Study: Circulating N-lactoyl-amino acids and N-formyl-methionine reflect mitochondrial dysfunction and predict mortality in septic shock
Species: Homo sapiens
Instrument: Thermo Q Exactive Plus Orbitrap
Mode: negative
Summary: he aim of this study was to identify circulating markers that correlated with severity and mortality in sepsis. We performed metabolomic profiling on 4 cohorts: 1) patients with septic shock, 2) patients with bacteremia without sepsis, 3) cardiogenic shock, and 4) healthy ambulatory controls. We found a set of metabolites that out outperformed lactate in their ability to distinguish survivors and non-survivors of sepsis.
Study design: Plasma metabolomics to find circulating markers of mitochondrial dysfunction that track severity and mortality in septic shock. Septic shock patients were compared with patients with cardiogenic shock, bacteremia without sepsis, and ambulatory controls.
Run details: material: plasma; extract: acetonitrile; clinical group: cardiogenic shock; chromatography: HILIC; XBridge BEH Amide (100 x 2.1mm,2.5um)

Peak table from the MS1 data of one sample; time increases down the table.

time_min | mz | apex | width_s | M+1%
2.81 | 242.985 | 4.1e4 | 7 | -
2.81 | 270.155 | 4.0e4 | 15 | -
2.81 | 510.981 | 3.4e4 | 13 | -
2.81 | 73.017 | 3.3e4 | 9 | -
2.83 | 503.179 | 1.7e5 | 12 | 28
2.83 | 87.013 | 9.0e4 | 16 | -
2.83 | 293.055 | 5.9e4 | 9 | -
2.83 | 300.040 | 5.1e4 | 16 | -
2.83 | 349.243 | 4.5e4 | 12 | -
2.83 | 90.028 | 4.2e4 | 7 | -
2.83 | 134.025 | 3.8e4 | 31 | -
2.83 | 89.991 | 3.6e4 | 20 | -
2.83 | 535.321 | 3.4e4 | 14 | -
2.83 | 250.108 | 2.9e4 | 18 | -
2.85 | 294.993 | 8.9e4 | 14 | -
2.85 | 114.997 | 8.5e4 | 33 | -
2.85 | 245.039 | 5.4e4 | 12 | -
2.85 | 990.189 | 4.1e4 | 12 | -
2.85 | 74.033 | 2.9e4 | 13 | -
2.87 | 126.905 | 4.5e5 | 13 | -
2.87 | 188.035 | 2.6e5 | 14 | -
2.87 | 200.017 | 1.4e5 | 20 | -
2.87 | 71.050 | 1.1e5 | 23 | -
2.87 | 363.157 | 8.7e4 | 16 | -
2.87 | 267.090 | 5.4e4 | 25 | -
2.87 | 119.068 | 4.5e4 | 16 | -
2.87 | 143.021 | 3.8e4 | 18 | -
2.89 | 129.019 | 7.0e5 | 6 | -
2.89 | 197.007 | 2.3e5 | 19 | -
2.89 | 169.012 | 2.2e5 | 26 | -
2.89 | 117.098 | 1.0e5 | 16 | -
2.89 | 135.056 | 5.8e4 | 34 | -
2.89 | 215.083 | 4.2e4 | 7 | -
2.89 | 385.138 | 4.2e4 | 9 | -
2.89 | 211.048 | 2.8e4 | 8 | -
2.91 | 244.970 | 2.2e5 | 22 | -
2.93 | 94.981 | 5.6e5 | 20 | -
2.93 | 309.101 | 2.5e5 | 9 | -
2.93 | 84.009 | 2.4e5 | 39 | -
2.93 | 358.101 | 1.8e5 | 19 | 20
